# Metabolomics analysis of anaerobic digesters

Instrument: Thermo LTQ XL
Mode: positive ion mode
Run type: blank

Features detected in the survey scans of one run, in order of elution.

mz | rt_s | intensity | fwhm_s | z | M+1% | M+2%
325.071 | 1457 | 1.2e4 | 12 | - | - | -
382.028 | 1457 | 7.0e3 | 15 | - | - | -
114.893 | 1458 | 7.6e3 | 8 | - | - | -
60.057 | 1458 | 6.7e3 | 27 | - | - | -
164.106 | 1459 | 4.5e4 | 20 | - | - | -
286.121 | 1459 | 1.1e4 | 17 | - | - | -
95.024 | 1459 | 7.6e3 | 26 | - | - | -
143.081 | 1459 | 5.3e3 | 13 | - | - | -
119.089 | 1459 | 5.0e3 | 15 | - | - | -
81.044 | 1461 | 1.1e4 | 11 | - | - | -
111.066 | 1461 | 6.2e3 | 32 | - | - | -
496.419 | 1463 | 7.0e3 | 23 | - | - | -
82.052 | 1463 | 6.9e3 | 18 | - | - | -
419.276 | 1464 | 6.8e3 | 19 | - | - | -
281.188 | 1464 | 6.7e3 | 24 | - | - | -
158.996 | 1464 | 5.3e3 | 9 | - | - | -
136.061 | 1464 | 5.2e3 | 6 | - | - | -
146.094 | 1465 | 1.4e4 | 6 | - | - | -
268.097 | 1465 | 1.3e4 | 18 | - | - | -
330.336 | 1465 | 9.2e3 | 15 | - | - | -
83.060 | 1465 | 8.8e3 | 10 | - | - | -
131.081 | 1465 | 7.0e3 | 40 | - | - | -
204.994 | 1465 | 6.7e3 | 25 | - | - | -
350.326 | 1465 | 6.6e3 | 6 | - | - | -
61.047 | 1465 | 6.1e3 | 10 | - | - | -
165.965 | 1465 | 5.0e3 | 15 | - | - | -
471.933 | 1466 | 5.6e3 | 10 | - | - | -
130.058 | 1466 | 5.3e3 | 12 | - | - | -
164.120 | 1467 | 5.6e3 | 16 | - | - | -
80.993 | 1467 | 5.6e3 | 8 | - | - | -
345.170 | 1468 | 7.2e3 | 40 | - | - | -
60.044 | 1469 | 3.2e5 | 6 | - | - | -
96.921 | 1469 | 7.4e3 | 21 | - | - | -
114.893 | 1469 | 7.2e3 | 6 | - | - | -
104.992 | 1470 | 7.0e3 | 17 | - | - | -
326.067 | 1470 | 9.9e3 | 30 | - | - | -
100.112 | 1470 | 5.6e3 | 6 | - | - | -
81.044 | 1472 | 1.0e4 | 14 | - | - | -
165.109 | 1473 | 1.1e5 | 9 | - | - | -
95.060 | 1473 | 6.8e3 | 29 | - | - | -
172.133 | 1473 | 5.5e3 | 10 | - | - | -
67.029 | 1473 | 5.3e3 | 7 | - | - | -
172.152 | 1473 | 5.2e3 | 10 | - | - | -
114.892 | 1475 | 1.1e4 | 10 | - | - | -
158.153 | 1475 | 6.9e3 | 7 | - | - | -
233.078 | 1475 | 5.1e3 | 14 | - | - | -
80.993 | 1476 | 5.8e3 | 7 | - | - | -
350.326 | 1477 | 7.7e3 | 9 | - | - | -
164.102 | 1477 | 7.1e3 | 5 | - | - | -
83.060 | 1478 | 9.2e3 | 25 | - | - | -
146.980 | 1478 | 7.1e3 | 29 | - | - | -
247.209 | 1478 | 5.4e3 | 6 | - | - | -
164.117 | 1479 | 9.0e3 | 14 | - | - | -
59.062 | 1480 | 7.2e3 | 4 | - | - | -
251.185 | 1481 | 5.7e3 | 17 | - | - | -
165.109 | 1481 | 1.0e5 | 14 | - | - | -
164.140 | 1481 | 7.6e3 | 29 | - | - | -
60.044 | 1482 | 2.7e5 | 6 | - | - | -
268.102 | 1483 | 8.9e3 | 10 | - | - | -
186.828 | 1484 | 5.3e3 | 21 | - | - | -
168.122 | 1485 | 6.6e3 | 6 | - | - | -
146.093 | 1486 | 5.5e3 | 14 | - | - | -
60.044 | 1487 | 3.0e5 | 8 | - | - | -
286.119 | 1487 | 1.6e4 | 6 | - | - | -
131.162 | 1487 | 5.8e3 | 20 | - | - | -
150.094 | 1487 | 5.0e3 | 17 | - | - | -
164.106 | 1488 | 2.9e4 | 6 | - | - | -
325.073 | 1488 | 1.5e4 | 32 | - | - | -
512.414 | 1488 | 5.1e3 | 9 | - | - | -
473.931 | 1489 | 6.0e3 | 26 | - | - | -
164.121 | 1491 | 5.2e3 | 7 | - | - | -
358.366 | 1494 | 6.1e3 | 4 | - | - | -
112.895 | 1495 | 5.1e4 | 29 | - | - | -
286.107 | 1495 | 1.0e4 | 8 | - | - | -
